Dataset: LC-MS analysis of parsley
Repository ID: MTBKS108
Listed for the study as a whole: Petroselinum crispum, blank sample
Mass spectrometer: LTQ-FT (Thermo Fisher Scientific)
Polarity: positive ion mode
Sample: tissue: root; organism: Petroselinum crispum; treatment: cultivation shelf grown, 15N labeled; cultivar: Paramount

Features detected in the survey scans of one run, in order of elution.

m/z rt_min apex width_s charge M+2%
333.0582 28.69 3.5e4 17 1 -
604.2480 28.69 3.4e4 12 2 -
313.1260 28.69 3.3e4 10 1 -
611.1789 28.69 2.9e4 14 1 -
936.2034 28.69 2.2e4 12 1 19
613.1555 28.69 2.1e4 15 1 -
231.0500 28.69 2.1e4 15 1 -
249.0607 28.69 1.9e4 17 - -
457.1919 28.69 1.9e4 15 1 -
389.0404 28.69 1.7e4 19 - -
777.1569 28.73 8.1e4 17 1 7
627.1529 28.73 3.4e4 14 1 3
490.2131 28.73 1.8e4 12 - -
167.0833 28.73 1.6e4 10 - -
776.1604 28.73 1.4e4 17 - -
719.1392 28.73 1.3e4 17 1 -
167.0833 28.77 2.4e4 12 - -
639.2618 28.81 2.8e4 12 1 -
460.1813 28.81 1.6e4 24 - -
521.2350 28.89 7.3e4 14 1 3
167.0833 28.89 4.3e4 12 1 -
549.2431 28.93 5.3e4 12 1 53
383.1676 28.93 3.0e4 12 1 -
509.1992 28.93 1.4e4 19 1 -
483.1986 28.97 5.5e4 12 1 -
519.2197 28.97 1.6e4 14 1 -
601.2254 29.05 3.1e4 12 1 3
457.1915 29.05 1.6e4 12 - -
433.1470 29.09 2.6e4 15 1 -
777.1565 29.13 7.5e4 15 1 7
340.1601 29.13 4.7e4 15 1 -
606.2236 29.13 2.7e4 15 1 5
313.1259 29.13 2.7e4 17 - -
642.1083 29.13 2.3e4 15 1 9
613.1552 29.13 1.4e4 17 1 -
457.2002 29.17 7.5e4 10 2 -
604.2476 29.17 6.8e4 10 2 -
525.1448 29.17 4.5e4 12 1 3
497.1134 29.17 3.5e4 12 1 4
543.1554 29.17 3.1e4 12 1 -
479.1030 29.17 2.4e4 12 1 -
249.0606 29.17 1.6e4 17 1 -
231.0500 29.17 1.4e4 17 1 -
325.1986 29.17 1.4e4 12 1 -
324.2065 29.21 7.7e4 15 1 3
433.1465 29.48 3.1e4 14 1 -
543.0988 29.58 1.6e4 14 1 6
450.1602 29.67 2.7e4 17 1 4
533.0583 29.67 2.0e4 17 1 4
509.1084 29.72 2.6e4 17 1 4
463.2042 29.95 2.5e4 16 1 -
533.0582 30.00 1.6e4 14 - -
450.1602 30.04 2.2e4 16 - -
509.1084 30.04 2.1e4 14 1 -
494.1867 30.33 2.5e4 18 1 -
582.1661 30.38 2.2e4 15 1 3
579.1767 30.44 1.7e4 18 1 4
348.1290 30.49 1.6e4 15 - -
342.2123 30.82 2.5e4 17 1 -
480.1715 30.87 2.1e4 14 1 -
348.1292 30.87 1.6e4 14 1 -
431.1892 30.91 2.1e4 31 - -
339.0923 30.91 1.9e4 31 1 -
447.2208 30.96 1.7e4 17 1 -
467.1522 31.01 9.0e4 25 1 4
451.1787 31.01 2.8e4 17 1 -
355.1286 31.06 2.1e4 20 1 -
502.1761 31.20 5.5e4 15 1 2
425.0923 31.20 3.8e4 15 1 -
973.2868 31.50 3.4e4 18 1 7
625.1926 31.50 1.3e4 24 1 7
582.1657 31.55 8.9e4 15 1 2
547.1295 31.55 3.0e4 15 1 -
565.1401 31.55 2.0e4 15 1 -
481.1521 31.65 5.4e4 18 1 1
411.1343 31.70 8.3e4 33 1 3
464.1763 31.75 1.9e4 15 1 -
487.1991 31.84 2.8e4 30 1 -
367.1057 31.89 1.3e4 33 1 3
393.1345 31.94 1.5e4 15 1 -
392.2277 32.04 3.5e4 21 1 2
531.1707 32.09 1.7e4 27 1 -
441.2015 32.14 1.5e4 12 1 -
665.2334 32.19 1.4e4 24 - -
520.1661 32.24 2.5e4 18 1 -
303.0820 32.29 3.2e4 12 1 -
487.1574 32.39 4.0e4 15 1 -
355.1284 32.39 2.6e4 29 1 -
471.2073 32.39 1.4e4 26 1 -
442.1917 32.53 4.4e4 32 - -
418.1268 32.58 3.5e4 23 1 96
324.2071 32.63 1.8e4 137 1 -
309.1627 32.72 4.2e4 17 1 3
299.1751 32.72 1.9e4 14 1 -
324.2071 32.77 1.8e4 14 - -
501.1007 32.77 1.7e4 17 1 6
471.2251 32.96 4.3e4 11 1 -
496.1429 33.00 3.0e4 30 1 -
354.1759 33.00 2.5e4 31 1 -
480.1708 33.05 7.5e4 34 1 2
